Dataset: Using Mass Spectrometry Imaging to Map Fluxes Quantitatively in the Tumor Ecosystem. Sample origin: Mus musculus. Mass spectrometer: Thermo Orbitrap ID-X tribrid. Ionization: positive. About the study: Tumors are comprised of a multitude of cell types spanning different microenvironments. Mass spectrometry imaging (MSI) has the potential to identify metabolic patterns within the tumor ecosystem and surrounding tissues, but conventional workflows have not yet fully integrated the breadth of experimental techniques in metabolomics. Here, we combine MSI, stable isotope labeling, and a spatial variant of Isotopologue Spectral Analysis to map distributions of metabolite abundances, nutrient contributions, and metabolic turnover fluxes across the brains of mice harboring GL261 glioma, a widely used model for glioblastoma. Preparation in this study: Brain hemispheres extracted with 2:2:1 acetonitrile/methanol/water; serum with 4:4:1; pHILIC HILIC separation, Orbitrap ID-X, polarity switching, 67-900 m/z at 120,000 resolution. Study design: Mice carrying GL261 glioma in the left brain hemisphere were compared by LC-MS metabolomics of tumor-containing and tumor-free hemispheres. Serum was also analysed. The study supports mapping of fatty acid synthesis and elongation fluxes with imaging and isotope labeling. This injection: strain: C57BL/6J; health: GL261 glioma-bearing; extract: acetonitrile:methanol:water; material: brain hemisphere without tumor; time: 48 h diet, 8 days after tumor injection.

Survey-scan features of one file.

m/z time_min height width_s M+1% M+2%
104.070 6.62 2.2e5 8 - -
72.043 6.62 1.4e5 7 - -
87.043 6.62 1.3e5 8 - -
106.077 6.65 5.3e6 7 - -
90.073 6.65 3.6e6 8 - -
89.051 6.65 3.0e6 10 - -
88.067 6.65 2.2e6 8 - -
105.074 6.65 2.1e6 8 - -
88.048 6.65 1.3e6 10 - -
87.064 6.65 9.0e5 8 - -
104.071 6.65 7.6e5 10 - -
87.044 6.65 4.0e5 12 - -
86.060 6.65 3.0e5 7 - -
71.040 6.65 2.7e5 12 - -
176.103 6.65 1.5e5 10 - -
72.063 6.65 8.7e4 14 - -
71.060 6.65 8.1e4 12 - -
107.081 6.68 6.8e6 7 - -
90.054 6.68 3.8e6 8 - -
73.047 6.68 5.2e5 9 - -
92.037 6.68 4.2e5 19 - -
79.042 6.68 1.0e5 31 - -
81.045 6.68 8.2e4 8 - -
132.077 6.70 2.1e6 12 - -
768.122 6.70 9.9e4 9 26 18
108.084 6.73 3.7e6 9 - -
107.079 6.73 8.0e5 7 - -
198.052 6.76 9.1e4 7 - -
92.037 6.79 4.1e5 15 4 -
106.050 6.79 3.6e5 7 5 24
118.061 6.79 1.9e5 7 15 -
107.053 6.79 1.2e5 9 9 22
184.073 6.82 6.2e6 7 - -
216.063 6.82 5.4e5 11 6 4
262.051 6.82 3.9e5 18 - -
219.073 6.82 1.9e5 11 - -
109.060 6.82 1.9e5 9 - -
152.093 6.82 1.7e5 11 - -
151.090 6.82 1.2e5 18 - -
98.984 6.82 1.1e5 11 - -
119.065 6.82 9.3e4 5 - -
212.095 6.85 9.6e5 16 7 3
227.114 6.85 5.5e5 9 19 15
230.124 6.85 1.7e5 9 7 -
156.077 6.85 1.1e5 18 - -
284.146 6.85 8.8e4 11 - -
283.143 6.85 8.5e4 11 - -
489.115 6.88 2.4e5 11 16 4
102.128 6.88 2.0e5 45 7 -
176.102 6.88 1.3e5 7 - -
159.076 6.91 2.1e5 7 12 -
565.096 6.94 3.6e5 11 21 15
176.103 6.94 2.6e5 7 20 6
570.113 6.94 1.2e5 11 30 21
560.079 6.98 3.5e5 11 21 18
88.112 7.01 1.1e5 18 - -
92.037 7.04 4.1e5 31 4 -
122.096 7.04 1.0e5 36 8 -
81.045 7.04 1.0e5 22 - -
349.054 7.07 1.3e5 11 13 10
137.046 7.10 2.7e5 8 8 6
156.077 7.13 3.2e5 11 5 -
88.112 7.13 1.2e5 9 - -
79.042 7.13 1.0e5 28 - -
81.045 7.13 9.4e4 7 - -
110.071 7.16 1.4e5 15 4 -
91.029 7.16 8.5e4 65 - -
102.128 7.19 2.1e5 17 - -
283.045 7.19 1.7e5 11 7 3
144.982 7.19 1.5e5 35 - -
428.037 7.22 3.9e5 11 12 9
433.054 7.22 1.7e5 11 26 18
232.129 7.22 9.6e4 11 10 -
150.087 7.26 2.0e5 7 - -
133.080 7.26 1.7e5 7 14 -
89.051 7.26 1.3e5 13 - -
90.055 7.26 1.2e5 7 - -
89.070 7.26 1.1e5 7 - -
132.057 7.26 1.1e5 7 - -
148.124 7.29 2.0e5 7 3 -
203.052 7.38 1.6e5 5 6 -
233.113 7.38 1.3e5 9 14 8
146.118 7.38 1.2e5 13 - -
212.092 7.38 1.2e5 15 8 5
198.097 7.38 8.1e4 9 - -
144.982 7.47 1.2e5 15 - -
447.068 7.50 1.8e5 9 11 5
110.071 7.50 1.3e5 15 - -
324.059 7.50 1.2e5 9 10 -
132.077 7.53 4.4e5 15 - -
122.096 7.53 9.4e4 26 - -
233.150 7.60 7.4e5 11 9 1
88.112 7.60 1.4e5 43 - -
233.146 7.63 8.5e4 10 9 6
405.010 7.66 1.1e5 10 8 5
364.065 7.72 1.0e6 10 12 7
369.082 7.72 4.3e5 10 28 20
92.037 7.72 3.6e5 17 - -
152.057 7.72 2.7e5 10 - -
368.079 7.72 8.8e4 10 - -
